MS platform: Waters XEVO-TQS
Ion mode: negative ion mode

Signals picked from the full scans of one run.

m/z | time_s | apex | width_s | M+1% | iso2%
88.854 | 441 | 7.0e6 | 13 | - | -
310.173 | 441 | 6.9e6 | 16 | - | -
88.982 | 441 | 6.9e6 | 13 | - | -
88.726 | 441 | 6.9e6 | 11 | - | -
70.735 | 441 | 6.9e6 | 13 | - | -
309.981 | 441 | 6.8e6 | 11 | - | -
134.823 | 441 | 6.8e6 | 13 | - | -
134.375 | 441 | 6.7e6 | 18 | - | -
310.045 | 441 | 6.7e6 | 13 | - | -
88.918 | 441 | 6.5e6 | 13 | - | -
70.607 | 441 | 6.3e6 | 16 | - | -
309.661 | 441 | 6.0e6 | 11 | - | -
70.543 | 441 | 5.9e6 | 13 | - | -
71.247 | 441 | 5.6e6 | 13 | - | -
134.887 | 441 | 5.4e6 | 13 | - | -
135.079 | 441 | 5.4e6 | 18 | - | -
71.311 | 441 | 5.4e6 | 11 | - | -
89.238 | 441 | 5.3e6 | 11 | - | -
135.143 | 441 | 5.0e6 | 13 | - | -
88.598 | 441 | 4.9e6 | 16 | - | -
135.015 | 441 | 4.7e6 | 16 | - | -
309.725 | 441 | 4.5e6 | 11 | - | -
221.956 | 441 | 4.5e6 | 18 | - | -
305.244 | 441 | 4.4e6 | 34 | - | -
88.470 | 441 | 4.2e6 | 18 | - | -
288.343 | 441 | 4.2e6 | 11 | - | -
134.695 | 441 | 4.0e6 | 18 | - | -
222.084 | 441 | 4.0e6 | 18 | - | -
135.207 | 441 | 3.8e6 | 18 | - | -
134.631 | 441 | 3.7e6 | 21 | - | -
135.271 | 441 | 3.7e6 | 13 | - | -
134.439 | 441 | 3.6e6 | 24 | - | -
304.796 | 441 | 3.4e6 | 11 | - | -
305.180 | 441 | 3.4e6 | 18 | - | -
116.064 | 441 | 3.2e6 | 16 | - | -
115.936 | 441 | 3.1e6 | 26 | - | -
89.302 | 441 | 3.1e6 | 13 | - | -
217.283 | 441 | 2.9e6 | 74 | - | -
116.128 | 441 | 2.6e6 | 18 | - | -
116.256 | 441 | 2.4e6 | 16 | - | -
289.496 | 441 | 2.4e6 | 18 | - | -
135.335 | 441 | 2.1e6 | 13 | - | -
310.941 | 444 | 8.9e6 | 16 | - | -
310.237 | 444 | 7.6e6 | 24 | - | -
89.174 | 444 | 5.7e6 | 16 | - | -
132.326 | 444 | 4.4e6 | 16 | - | -
221.892 | 444 | 4.1e6 | 18 | - | -
305.884 | 444 | 3.0e6 | 34 | - | -
305.628 | 444 | 2.5e6 | 29 | - | -
301.851 | 444 | 2.2e6 | 26 | - | -
115.616 | 444 | 1.8e6 | 26 | - | -
203.710 | 446 | 1.2e7 | 55 | - | -
204.095 | 446 | 1.1e7 | 47 | - | -
203.646 | 446 | 1.1e7 | 55 | - | -
203.582 | 446 | 1.1e7 | 50 | - | -
206.015 | 446 | 1.1e7 | 66 | - | -
205.503 | 446 | 8.4e6 | 53 | - | -
205.439 | 446 | 8.4e6 | 29 | - | -
205.375 | 446 | 6.2e6 | 79 | - | -
303.579 | 446 | 4.9e6 | 16 | - | -
304.028 | 446 | 4.0e6 | 37 | - | -
141.097 | 446 | 3.8e6 | 47 | - | -
204.287 | 446 | 2.6e6 | 95 | - | -
292.889 | 446 | 2.5e6 | 63 | - | -
301.723 | 446 | 2.4e6 | 18 | - | -
207.808 | 446 | 2.4e6 | 95 | - | -
304.092 | 446 | 1.8e6 | 29 | - | -
206.079 | 449 | 1.3e7 | 24 | - | -
203.966 | 449 | 1.3e7 | 55 | - | -
205.951 | 449 | 1.2e7 | 37 | - | -
203.518 | 449 | 1.2e7 | 37 | - | -
205.695 | 449 | 1.2e7 | 47 | - | -
205.759 | 449 | 1.2e7 | 34 | - | -
205.823 | 449 | 1.0e7 | 50 | - | -
205.631 | 449 | 9.4e6 | 53 | - | -
203.390 | 449 | 8.9e6 | 34 | - | -
204.159 | 449 | 7.6e6 | 42 | - | -
205.311 | 449 | 7.3e6 | 40 | - | -
206.143 | 449 | 7.0e6 | 53 | - | -
203.326 | 449 | 6.5e6 | 45 | - | -
206.207 | 449 | 4.9e6 | 66 | - | -
294.553 | 449 | 4.3e6 | 32 | - | -
203.262 | 449 | 3.3e6 | 63 | - | -
205.247 | 449 | 3.1e6 | 40 | - | -
203.838 | 452 | 1.3e7 | 42 | - | -
205.567 | 452 | 9.1e6 | 55 | - | -
204.223 | 452 | 4.9e6 | 47 | - | -
207.488 | 452 | 3.2e6 | 24 | - | -
207.552 | 452 | 2.8e6 | 40 | - | -
140.777 | 454 | 2.9e6 | 29 | - | -
140.585 | 454 | 2.3e6 | 29 | - | -
255.630 | 454 | 2.2e6 | 13 | - | -
140.905 | 457 | 3.8e6 | 29 | - | -
140.649 | 457 | 3.1e6 | 47 | - | -
61.899 | 457 | 2.4e6 | 24 | - | -
179.062 | 457 | 2.0e6 | 21 | - | -
141.289 | 457 | 2.0e6 | 13 | - | -
118.689 | 457 | 1.5e6 | 13 | - | -
204.030 | 460 | 1.2e7 | 53 | - | -
207.872 | 460 | 3.8e6 | 53 | - | -
140.969 | 460 | 3.7e6 | 29 | - | -
292.633 | 460 | 3.6e6 | 40 | - | -
296.858 | 460 | 3.4e6 | 71 | - | -
216.322 | 460 | 3.3e6 | 95 | - | -
292.697 | 460 | 2.8e6 | 69 | - | -
292.377 | 460 | 2.6e6 | 45 | - | -
293.017 | 460 | 2.5e6 | 26 | - | -
296.474 | 460 | 2.2e6 | 37 | - | -
200.765 | 460 | 2.2e6 | 24 | - | -
283.222 | 462 | 7.2e6 | 29 | - | -
95.128 | 462 | 3.5e6 | 26 | - | -
297.050 | 462 | 3.5e6 | 40 | - | -
207.744 | 462 | 3.2e6 | 58 | - | -
94.872 | 462 | 3.0e6 | 26 | - | -
164.914 | 462 | 2.9e6 | 24 | - | -
165.170 | 462 | 2.7e6 | 24 | - | -
292.505 | 462 | 2.6e6 | 45 | - | -
95.192 | 462 | 2.5e6 | 24 | - | -
283.670 | 462 | 2.4e6 | 16 | - | -
208.064 | 462 | 2.3e6 | 58 | - | -
119.137 | 462 | 1.8e6 | 26 | - | -
201.022 | 462 | 1.8e6 | 24 | - | -
200.701 | 462 | 1.4e6 | 26 | - | -
195.068 | 465 | 7.4e6 | 8 | - | -
274.836 | 465 | 4.7e6 | 11 | - | -
206.271 | 465 | 3.7e6 | 50 | - | -
253.005 | 465 | 3.5e6 | 13 | - | -
292.761 | 465 | 3.2e6 | 71 | - | -
178.870 | 465 | 2.9e6 | 37 | - | -
118.945 | 465 | 2.8e6 | 26 | - | -
94.616 | 465 | 2.6e6 | 29 | - | -
201.150 | 465 | 2.5e6 | 24 | - | -
118.881 | 465 | 2.5e6 | 21 | - | -
200.958 | 465 | 1.9e6 | 24 | - | -
292.184 | 465 | 1.7e6 | 24 | - | -
124.259 | 465 | 1.7e6 | 24 | - | -
201.278 | 465 | 1.5e6 | 16 | - | -
477.955 | 465 | 1.4e6 | 26 | - | -
137.000 | 465 | 1.3e6 | 24 | - | -
174.773 | 468 | 1.3e7 | 26 | - | -
174.517 | 468 | 1.3e7 | 18 | - | -
174.837 | 468 | 1.2e7 | 18 | - | -
174.965 | 468 | 1.2e7 | 21 | - | -
175.093 | 468 | 1.2e7 | 13 | - | -
174.581 | 468 | 1.1e7 | 13 | - | -
174.901 | 468 | 1.0e7 | 18 | - | -
175.029 | 468 | 1.0e7 | 8 | - | -
174.709 | 468 | 9.5e6 | 29 | - | -
175.221 | 468 | 7.9e6 | 13 | - | -
96.345 | 468 | 7.6e6 | 21 | - | -
194.876 | 468 | 7.6e6 | 11 | - | -
194.363 | 468 | 4.6e6 | 16 | - | -
175.285 | 468 | 4.6e6 | 21 | - | -
217.219 | 468 | 3.8e6 | 42 | - | -
283.606 | 468 | 3.8e6 | 29 | - | -
339.045 | 468 | 3.5e6 | 34 | - | -
274.964 | 468 | 3.4e6 | 11 | - | -
294.297 | 468 | 3.0e6 | 87 | - | -
292.825 | 468 | 2.5e6 | 26 | - | -
450.109 | 468 | 2.2e6 | 24 | - | -
119.009 | 468 | 1.7e6 | 29 | - | -
201.214 | 468 | 1.5e6 | 18 | - | -
449.853 | 468 | 1.4e6 | 18 | - | -
203.454 | 470 | 9.4e6 | 66 | - | -
325.217 | 470 | 6.0e6 | 45 | - | -
94.552 | 470 | 4.0e6 | 21 | - | -
141.225 | 470 | 3.1e6 | 32 | - | -
325.473 | 470 | 2.9e6 | 21 | - | -
282.646 | 470 | 2.6e6 | 74 | - | -
164.658 | 470 | 2.4e6 | 24 | - | -
200.894 | 470 | 2.4e6 | 13 | - | -
338.725 | 470 | 2.3e6 | 24 | - | -
119.073 | 470 | 2.3e6 | 24 | - | -
253.197 | 470 | 2.2e6 | 18 | - | -
95.256 | 470 | 2.2e6 | 26 | - | -
118.753 | 470 | 2.2e6 | 11 | - | -
179.254 | 470 | 2.0e6 | 45 | - | -
212.225 | 470 | 1.9e6 | 26 | - | -
172.852 | 473 | 3.5e6 | 16 | - | -
95.064 | 473 | 2.7e6 | 29 | - | -
62.027 | 473 | 2.6e6 | 26 | - | -
61.835 | 473 | 2.5e6 | 18 | - | -
338.661 | 473 | 2.5e6 | 21 | - | -
194.812 | 478 | 1.2e7 | 13 | - | -
195.004 | 478 | 1.2e7 | 13 | - | -
194.876 | 478 | 1.2e7 | 11 | - | -
194.748 | 478 | 1.2e7 | 11 | - | -
194.940 | 478 | 1.1e7 | 13 | - | -
195.132 | 478 | 1.0e7 | 16 | - | -
194.619 | 478 | 9.0e6 | 18 | - | -
194.555 | 478 | 8.4e6 | 24 | - | -
254.926 | 478 | 8.2e6 | 40 | - | -
194.684 | 478 | 8.0e6 | 13 | - | -
195.068 | 478 | 7.5e6 | 13 | - | -
195.196 | 478 | 6.5e6 | 24 | - | -
195.260 | 478 | 6.2e6 | 29 | - | -
314.782 | 478 | 6.0e6 | 18 | - | -
254.670 | 478 | 5.5e6 | 16 | - | -
211.201 | 478 | 5.5e6 | 26 | - | -
314.718 | 478 | 5.5e6 | 32 | - | -
